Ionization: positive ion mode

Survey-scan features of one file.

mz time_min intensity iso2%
583.585 16.78 1.9e1 -
601.534 16.78 1.5e1 -
680.713 16.78 1.5e1 -
552.547 16.79 3.4e1 -
678.690 16.79 2.0e1 -
355.287 16.79 1.3e1 -
587.508 16.79 1.1e1 -
498.498 16.79 2.0e1 -
539.171 16.79 1.9e1 -
547.488 16.79 1.8e1 -
257.138 16.79 9.0e0 -
580.588 16.80 4.3e1 -
540.557 16.80 3.5e1 -
414.272 16.80 3.0e1 -
635.624 16.80 2.3e1 -
467.432 16.80 1.1e1 -
514.426 16.80 6.1e0 -
632.619 16.81 3.6e1 -
536.512 16.81 2.5e1 -
542.129 16.81 2.3e1 -
539.534 16.81 2.1e1 -
617.594 16.81 1.6e1 -
100.508 16.81 6.1e0 -
648.632 16.82 3.7e1 -
674.648 16.82 3.1e1 -
524.517 16.82 2.6e1 -
584.525 16.82 1.2e1 -
662.641 16.83 2.3e1 -
683.640 16.83 1.0e1 -
610.621 16.84 3.3e1 -
704.684 16.84 1.9e1 -
626.576 16.84 1.8e1 -
508.484 16.84 1.6e1 -
622.638 16.84 4.3e1 -
526.534 16.84 3.3e1 -
653.678 16.84 1.2e1 -
664.677 16.85 2.9e1 -
658.618 16.85 2.6e1 -
184.985 16.85 1.2e1 -
158.968 16.85 1.1e1 -
557.464 16.85 1.0e1 -
566.558 16.86 4.3e1 -
660.638 16.86 3.1e1 -
689.675 16.86 1.7e1 -
657.611 16.86 1.2e1 -
468.456 16.86 1.1e1 -
112.113 16.86 9.3e0 -
564.549 16.87 4.1e1 -
622.627 16.87 4.1e1 -
550.532 16.87 3.2e1 -
149.025 16.87 2.7e1 -
624.636 16.87 2.4e1 -
684.645 16.87 2.0e1 -
692.703 16.87 1.8e1 -
265.970 16.87 1.7e1 -
129.991 16.87 1.5e1 -
500.506 16.87 1.1e1 -
713.663 16.87 9.1e0 -
548.513 16.88 2.9e1 -
534.494 16.88 2.3e1 -
215.125 16.88 1.8e1 -
596.619 16.89 3.8e1 -
605.570 16.89 2.5e1 -
542.555 16.89 1.8e1 -
532.479 16.89 1.7e1 -
702.695 16.89 1.5e1 -
102.080 16.89 1.4e1 -
582.587 16.90 4.0e1 -
618.599 16.90 4.0e1 -
604.585 16.90 3.8e1 -
579.567 16.90 2.7e1 -
522.500 16.90 2.5e1 -
647.631 16.90 2.2e1 -
531.456 16.90 1.5e1 -
259.152 16.90 1.5e1 -
695.658 16.90 9.1e0 -
540.546 16.90 3.2e1 -
535.504 16.90 1.9e1 -
509.491 16.90 1.6e1 -
573.501 16.90 1.5e1 -
616.577 16.91 2.9e1 -
672.641 16.91 2.5e1 -
520.480 16.91 1.8e1 -
359.241 16.91 1.5e1 -
684.634 16.91 1.4e1 -
668.705 16.91 8.5e0 -
636.645 16.92 4.0e1 -
393.305 16.92 2.9e1 -
512.524 16.92 2.4e1 -
623.633 16.92 2.1e1 -
718.720 16.92 1.7e1 -
105.953 16.92 1.2e1 -
663.649 16.93 2.0e1 -
600.547 16.93 1.9e1 -
215.132 16.93 1.5e1 -
129.989 16.93 1.2e1 -
102.069 16.93 9.1e0 -
578.551 16.94 3.7e1 -
593.578 16.94 2.6e1 -
686.658 16.94 2.1e1 -
587.515 16.94 1.9e1 -
734.740 16.94 1.3e1 -
507.470 16.94 1.3e1 -
594.584 16.95 4.1e1 -
590.560 16.95 3.2e1 -
690.693 16.95 2.2e1 -
603.567 16.95 1.7e1 -
679.681 16.95 1.5e1 -
559.496 16.95 1.4e1 -
391.284 16.95 4.2e1 -
523.498 16.95 2.1e1 -
508.494 16.95 1.9e1 -
484.485 16.95 1.2e1 -
355.278 16.95 1.1e1 -
315.185 16.95 8.1e0 -
644.603 16.96 3.2e1 -
536.520 16.96 3.1e1 -
652.674 16.96 2.6e1 -
512.511 16.96 1.8e1 -
533.490 16.96 1.2e1 -
550.526 16.97 3.8e1 -
414.273 16.97 2.3e1 -
537.510 16.97 2.2e1 -
635.627 16.97 1.9e1 -
539.529 16.97 1.4e1 -
553.549 16.98 2.5e1 -
170.106 16.98 7.1e0 -
374.301 16.99 2.8e1 -
211.172 16.99 2.6e1 -
544.465 16.99 8.7e0 -
636.637 17.00 3.1e1 -
523.487 17.00 1.8e1 -
143.964 17.00 9.5e0 -
193.160 17.00 3.4e1 -
587.526 17.01 1.5e1 -
547.499 17.02 1.6e1 -
655.573 17.02 1.1e1 -
149.026 17.03 1.6e1 -
555.571 17.04 1.5e1 -
533.472 17.04 1.5e1 -
557.479 17.04 1.4e1 -
618.586 17.05 4.6e1 -
616.583 17.05 3.5e1 -
692.694 17.05 3.5e1 -
524.522 17.05 3.0e1 -
184.991 17.05 9.1e0 -
146.983 17.06 4.1e1 -
650.660 17.06 4.0e1 -
562.526 17.06 3.8e1 -
182.191 17.06 3.8e1 -
690.694 17.06 3.3e1 -
609.606 17.06 2.9e1 -
229.144 17.06 1.8e1 -
707.692 17.06 1.1e1 -
124.086 17.06 1.1e1 -
602.558 17.06 3.9e1 -
556.477 17.06 1.8e1 -
715.686 17.06 1.7e1 -
111.021 17.06 1.5e1 -
617.568 17.07 2.4e1 -
589.531 17.07 2.3e1 -
571.492 17.07 2.2e1 -
561.496 17.07 1.9e1 -
625.657 17.07 1.8e1 -
538.538 17.08 4.1e1 -
644.603 17.08 3.1e1 -
603.556 17.08 3.0e1 -
510.508 17.08 2.9e1 -
637.635 17.08 2.7e1 -
577.546 17.08 2.4e1 -
670.632 17.08 2.1e1 -
746.755 17.08 1.2e1 -
105.958 17.08 1.1e1 -
590.566 17.09 4.5e1 -
534.497 17.09 4.2e1 -
553.542 17.09 2.7e1 -
508.486 17.09 2.7e1 -
656.600 17.09 2.6e1 -
506.464 17.09 1.6e1 -
649.650 17.10 2.9e1 -
647.621 17.10 2.7e1 -
443.326 17.10 2.6e1 -
482.434 17.10 2.3e1 -
657.599 17.11 2.7e1 -
102.093 17.11 2.4e1 -
103.961 17.11 2.1e1 -
147.935 17.11 1.2e1 -
301.157 17.11 1.0e1 -
413.282 17.12 3.7e1 -
537.523 17.12 3.4e1 -
391.296 17.12 2.9e1 -
617.586 17.12 2.6e1 -
731.712 17.12 9.1e0 -
742.486 17.12 4.0e1 -
678.685 17.12 3.9e1 -
540.554 17.12 3.6e1 -
581.581 17.12 3.1e1 -
744.511 17.12 9.2e0 -
607.603 17.13 3.3e1 -
747.527 17.13 2.6e1 -
632.615 17.14 4.4e1 -
563.523 17.14 2.9e1 -
526.540 17.15 3.7e1 -
547.503 17.15 2.4e1 -
182.193 17.16 3.9e1 -
593.571 17.16 3.8e1 -
574.529 17.16 3.5e1 -
419.314 17.16 3.4e1 -
565.535 17.16 3.3e1 -
665.678 17.16 3.2e1 -
510.497 17.16 3.0e1 -
534.506 17.16 2.8e1 -
591.565 17.16 2.7e1 -
561.515 17.16 2.2e1 -
559.484 17.16 2.1e1 -
470.466 17.16 1.0e1 -
630.600 17.17 4.1e1 -
637.642 17.17 3.6e1 -
609.625 17.17 3.2e1 -
619.589 17.17 3.1e1 -
565.548 17.17 3.0e1 -
589.538 17.17 3.0e1 -
480.446 17.17 1.6e1 -
495.465 17.17 1.5e1 -
149.936 17.17 1.0e1 -
414.281 17.17 1.0e1 -
646.622 17.17 4.5e1 -
684.204 17.17 3.1e1 -
575.532 17.17 3.1e1 -
215.128 17.17 2.8e1 -
689.687 17.17 2.5e1 -
498.495 17.17 2.4e1 -
584.626 17.17 2.0e1 -
732.727 17.17 1.8e1 -
653.564 17.17 1.5e1 -
616.576 17.18 4.1e1 -
522.508 17.18 3.6e1 -
605.570 17.18 2.9e1 -
549.514 17.18 2.6e1 -
642.589 17.18 2.3e1 -
671.625 17.18 1.8e1 -
629.599 17.18 1.6e1 -
715.685 17.18 1.5e1 -
105.959 17.18 1.3e1 -
420.316 17.18 1.2e1 -
546.490 17.19 2.8e1 -
645.595 17.19 2.2e1 -
548.513 17.20 4.1e1 -
647.618 17.20 3.3e1 -
702.689 17.20 3.3e1 -
531.377 17.20 2.5e1 -
147.937 17.20 1.0e1 -
644.605 17.21 4.4e1 -
567.562 17.21 4.1e1 -
399.312 17.21 3.6e1 -
663.666 17.21 3.3e1 -
628.580 17.21 2.8e1 -
586.528 17.21 2.6e1 -
526.433 17.21 2.1e1 -
685.635 17.21 1.4e1 -
438.384 17.21 1.4e1 -
526.532 17.22 3.2e1 -
728.704 17.22 2.1e1 -
102.090 17.22 2.0e1 -
506.475 17.22 2.0e1 -
544.482 17.22 1.9e1 -
676.672 17.22 4.3e1 -
226.958 17.22 3.2e1 -
523.493 17.22 2.8e1 -
655.607 17.22 1.4e1 -
688.668 17.23 3.7e1 -
487.363 17.23 3.3e1 -
508.484 17.23 2.7e1 -
613.538 17.23 2.6e1 -
573.520 17.23 2.2e1 -
452.427 17.23 1.1e1 -
158.967 17.24 2.6e1 -
675.648 17.24 2.5e1 -
509.490 17.24 1.9e1 -
535.494 17.25 2.8e1 -
229.142 17.25 2.6e1 -
651.655 17.26 3.8e1 -
173.079 17.26 9.1e0 -
524.521 17.27 3.9e1 -
611.629 17.27 2.7e1 -
659.615 17.27 2.2e1 -
406.334 17.27 1.8e1 -
557.590 17.27 5.3e0 -
568.588 17.28 4.5e1 -
646.620 17.28 4.2e1 -
510.493 17.28 3.6e1 -
689.670 17.28 2.9e1 -
649.650 17.28 2.8e1 -
682.592 17.28 1.7e1 -
149.935 17.28 9.1e0 -
595.601 17.28 3.5e1 -
565.553 17.28 3.4e1 -
393.305 17.28 1.5e1 -
714.679 17.29 2.3e1 -
539.542 17.29 2.1e1 -
491.440 17.29 1.1e1 -
607.595 17.30 3.7e1 -
680.688 17.30 3.6e1 -
591.573 17.30 3.3e1 -
644.617 17.30 3.3e1 -
642.594 17.30 2.7e1 -
561.521 17.30 2.6e1 -
600.556 17.30 2.6e1 -
129.998 17.30 1.9e1 -
536.523 17.31 3.2e1 -
499.509 17.31 1.0e1 -
683.607 17.31 9.1e0 -
644.604 17.32 4.4e1 -
534.498 17.32 4.1e1 -
658.625 17.32 3.9e1 -
623.617 17.32 3.2e1 -
563.522 17.32 2.8e1 -
692.707 17.32 2.7e1 -
661.629 17.32 2.5e1 -
587.527 17.32 2.4e1 -
543.464 17.32 1.7e1 -
546.507 17.33 2.5e1 -
391.287 17.33 2.0e1 -
521.488 17.33 1.6e1 -
600.543 17.33 2.9e1 -
651.662 17.33 2.4e1 -
102.094 17.33 1.9e1 -
674.649 17.34 4.6e1 -
574.535 17.34 3.8e1 -
593.571 17.34 3.7e1 -
399.314 17.34 2.9e1 -
419.320 17.34 1.9e1 -
331.224 17.34 1.4e1 -
400.317 17.34 1.3e1 -
726.694 17.35 1.8e1 -
544.486 17.35 1.6e1 -
326.888 17.35 1.5e1 -
147.937 17.35 9.9e0 -
616.587 17.36 4.1e1 -
687.660 17.36 1.8e1 -
717.708 17.36 1.7e1 -
569.586 17.36 1.4e1 -
103.140 17.36 6.1e0 -
443.335 17.37 3.2e1 -
158.971 17.37 2.8e1 -
217.107 17.37 2.7e1 -
573.503 17.37 2.4e1 -
523.507 17.37 2.3e1 -
705.722 17.37 1.9e1 -
362.943 17.37 9.1e0 -
661.462 17.37 5.1e0 -
182.196 17.38 3.9e1 -
607.591 17.38 3.5e1 -
600.535 17.38 2.6e1 -
682.637 17.38 2.5e1 -
588.539 17.39 3.6e1 -
539.533 17.39 3.4e1 -
649.639 17.39 3.3e1 -
556.580 17.39 2.3e1 -
136.022 17.39 1.1e1 -
536.509 17.39 4.1e1 -
605.582 17.39 3.4e1 -
506.471 17.39 2.0e1 -
662.657 17.40 4.6e1 -
660.632 17.40 3.4e1 -
628.567 17.40 2.8e1 -
535.505 17.40 1.9e1 -
112.114 17.40 8.1e0 -
674.642 17.41 3.8e1 -
182.191 17.42 3.3e1 -
623.629 17.42 3.0e1 -
573.522 17.42 2.6e1 -
597.610 17.42 2.2e1 -
521.479 17.42 1.6e1 -
173.086 17.42 1.1e1 -
102.077 17.42 7.8e0 -
591.568 17.43 3.0e1 -
533.473 17.43 2.0e1 -
514.539 17.43 1.9e1 -
339.357 17.43 1.9e1 -
497.478 17.43 1.3e1 -
660.651 17.44 4.1e1 -
658.624 17.44 3.2e1 -
511.502 17.44 1.8e1 -
544.473 17.44 1.6e1 -
661.645 17.44 2.7e1 -
491.442 17.44 1.6e1 -
614.494 17.44 1.4e1 -
236.969 17.44 1.2e1 -
621.607 17.45 3.9e1 -
623.605 17.45 3.7e1 -
690.682 17.45 3.7e1 -
644.619 17.45 3.5e1 -
699.654 17.45 2.1e1 -
683.615 17.45 1.3e1 -
111.020 17.45 9.1e0 -
579.560 17.46 3.4e1 -
532.476 17.46 2.7e1 -
466.424 17.46 1.6e1 -
769.738 17.46 8.1e0 -
